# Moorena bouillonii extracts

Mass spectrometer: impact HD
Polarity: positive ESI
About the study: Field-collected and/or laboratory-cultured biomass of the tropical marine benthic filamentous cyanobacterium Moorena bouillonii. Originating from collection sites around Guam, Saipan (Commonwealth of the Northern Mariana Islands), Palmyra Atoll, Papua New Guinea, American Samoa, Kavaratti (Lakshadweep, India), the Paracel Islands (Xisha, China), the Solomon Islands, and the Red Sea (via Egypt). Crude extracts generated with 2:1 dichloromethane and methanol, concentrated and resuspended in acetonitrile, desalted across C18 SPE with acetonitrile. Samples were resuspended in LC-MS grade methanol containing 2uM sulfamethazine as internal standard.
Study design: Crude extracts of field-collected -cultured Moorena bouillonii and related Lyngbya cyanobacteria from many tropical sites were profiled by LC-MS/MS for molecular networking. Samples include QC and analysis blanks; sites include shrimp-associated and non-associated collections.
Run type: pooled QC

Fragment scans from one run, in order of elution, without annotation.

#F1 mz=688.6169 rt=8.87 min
169.046 3
171.047 2
225.115 3
406.332 3
600.525 5
618.547 3
685.440 21
686.442 17
686.664 2
688.618 100

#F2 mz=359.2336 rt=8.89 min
209.061 5
324.359 5
357.193 10
359.233 100

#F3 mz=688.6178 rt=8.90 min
169.045 4
225.113 3
406.320 2
600.531 6
601.537 2
618.536 3
685.439 21
686.438 14
686.644 2
688.617 100

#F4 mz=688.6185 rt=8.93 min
169.045 4
225.112 5
406.315 2
600.529 6
601.534 2
602.526 3
618.538 2
685.437 26
686.438 17
688.616 100

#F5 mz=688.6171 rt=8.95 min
197.062 2
225.115 2
600.532 5
601.532 5
602.527 2
618.534 3
685.435 20
686.441 14
686.607 2
688.617 100

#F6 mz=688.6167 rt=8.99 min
169.043 3
171.041 2
225.109 4
600.526 6
602.521 2
618.540 3
619.546 2
685.437 25
686.438 16
688.617 100

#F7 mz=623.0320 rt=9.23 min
393.964 20
413.972 12
415.966 10
455.984 20
475.990 21
477.986 32
540.004 88
541.007 11
558.016 26
623.031 100

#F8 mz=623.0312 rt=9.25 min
331.946 14
393.965 19
413.970 13
415.967 13
455.982 20
475.991 21
477.986 34
540.004 86
558.016 34
623.031 100

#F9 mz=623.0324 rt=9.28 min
331.945 13
393.964 22
413.970 14
415.968 14
455.984 21
475.990 22
477.986 36
540.004 96
558.016 31
623.032 100

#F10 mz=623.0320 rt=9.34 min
393.965 20
413.972 10
415.967 12
455.982 15
475.989 18
477.987 31
540.004 80
541.006 10
558.015 24
623.032 100

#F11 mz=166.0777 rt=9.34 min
79.023 4
83.028 17
106.037 4
107.033 14
121.061 3
123.065 14
124.061 100
125.063 11
148.062 4
166.078 9

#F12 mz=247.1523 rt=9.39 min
83.029 8
85.915 5
107.030 10
124.062 100
125.066 11
136.038 5
148.064 24
149.070 4
165.093 13
189.097 4

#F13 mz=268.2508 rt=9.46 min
82.914 11
109.075 19
148.065 12
186.203 52
226.237 100
227.242 31
268.250 49

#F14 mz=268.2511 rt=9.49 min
81.039 12
83.054 10
97.071 10
124.061 14
184.187 9
186.203 44
226.239 100
227.241 13
268.254 23

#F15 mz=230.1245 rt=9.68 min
66.001 8
107.033 24
116.924 8
118.940 30
120.939 9
124.062 72
148.065 25
149.058 22
150.934 9
230.125 100

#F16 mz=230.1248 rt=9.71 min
107.034 36
116.924 13
117.933 10
118.941 27
124.062 66
148.065 11
149.061 28
150.936 14
189.095 8
230.125 100

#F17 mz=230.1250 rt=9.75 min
107.033 26
118.941 17
124.061 30
125.064 8
148.064 18
149.059 21
150.936 7
167.934 6
189.093 11
230.124 100

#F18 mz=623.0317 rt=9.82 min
393.965 22
413.972 13
415.967 13
455.983 19
475.989 20
477.985 34
540.004 86
541.007 11
558.015 30
623.032 100

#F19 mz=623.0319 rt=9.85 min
331.945 10
393.964 19
413.971 12
415.967 13
455.984 17
475.991 20
477.986 34
540.004 84
558.015 28
623.032 100

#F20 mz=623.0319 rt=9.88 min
331.945 10
393.965 20
413.971 12
415.967 13
455.984 18
475.990 19
477.985 34
540.004 85
558.016 29
623.031 100

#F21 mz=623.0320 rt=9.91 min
331.945 10
393.965 21
413.971 13
415.967 13
455.983 18
475.990 21
477.986 34
540.004 84
558.016 30
623.032 100

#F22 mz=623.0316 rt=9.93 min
331.945 10
393.965 19
413.972 13
415.967 13
455.984 18
475.991 19
477.986 34
540.004 86
558.015 29
623.031 100
